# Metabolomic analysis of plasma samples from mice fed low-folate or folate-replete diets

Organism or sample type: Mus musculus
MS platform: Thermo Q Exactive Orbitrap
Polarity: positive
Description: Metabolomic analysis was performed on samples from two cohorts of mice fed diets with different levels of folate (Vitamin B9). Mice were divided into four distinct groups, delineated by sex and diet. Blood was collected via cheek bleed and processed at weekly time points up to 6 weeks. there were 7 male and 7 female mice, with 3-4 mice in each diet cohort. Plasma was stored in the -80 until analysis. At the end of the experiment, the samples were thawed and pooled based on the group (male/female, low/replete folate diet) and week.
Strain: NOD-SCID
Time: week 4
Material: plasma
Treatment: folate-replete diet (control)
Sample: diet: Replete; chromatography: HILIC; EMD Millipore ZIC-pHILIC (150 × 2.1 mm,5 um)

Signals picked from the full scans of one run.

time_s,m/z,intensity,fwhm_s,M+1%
655,336.894,3.7e5,12,-
655,256.928,3.2e5,18,-
655,278.910,2.8e5,20,-
655,803.469,2.8e5,5,-
655,864.575,1.2e5,21,-
659,212.082,1.3e5,7,-
660,776.511,3.4e5,7,-
661,380.857,3.5e5,21,-
661,683.575,2.7e5,8,-
662,853.840,2.2e5,18,-
663,759.080,2.2e5,5,-
664,759.192,3.1e5,43,71
664,316.127,2.8e5,7,-
664,310.113,1.7e5,6,-
666,142.948,4.2e5,73,-
666,758.888,2.2e5,18,-
667,811.667,1.8e5,39,-
668,218.150,3.0e5,19,-
668,873.181,2.0e5,11,-
669,496.340,2.2e5,28,-
670,798.754,4.7e5,12,-
670,802.108,2.7e5,8,-
672,347.180,5.6e5,12,-
674,291.155,6.0e5,11,-
674,759.302,2.8e5,8,-
674,212.105,2.7e5,13,-
675,295.150,9.2e5,13,-
675,813.682,3.8e5,47,-
675,776.567,3.3e5,11,-
675,735.830,3.0e5,25,-
676,772.583,2.2e5,39,-
677,758.774,2.6e5,6,-
679,822.190,6.3e5,12,-
679,205.118,6.1e5,11,-
679,234.145,3.8e5,20,-
679,735.801,3.5e5,12,-
679,823.541,3.2e5,8,-
680,291.130,7.4e5,8,-
680,716.986,2.6e5,11,-
681,212.105,2.5e5,9,-
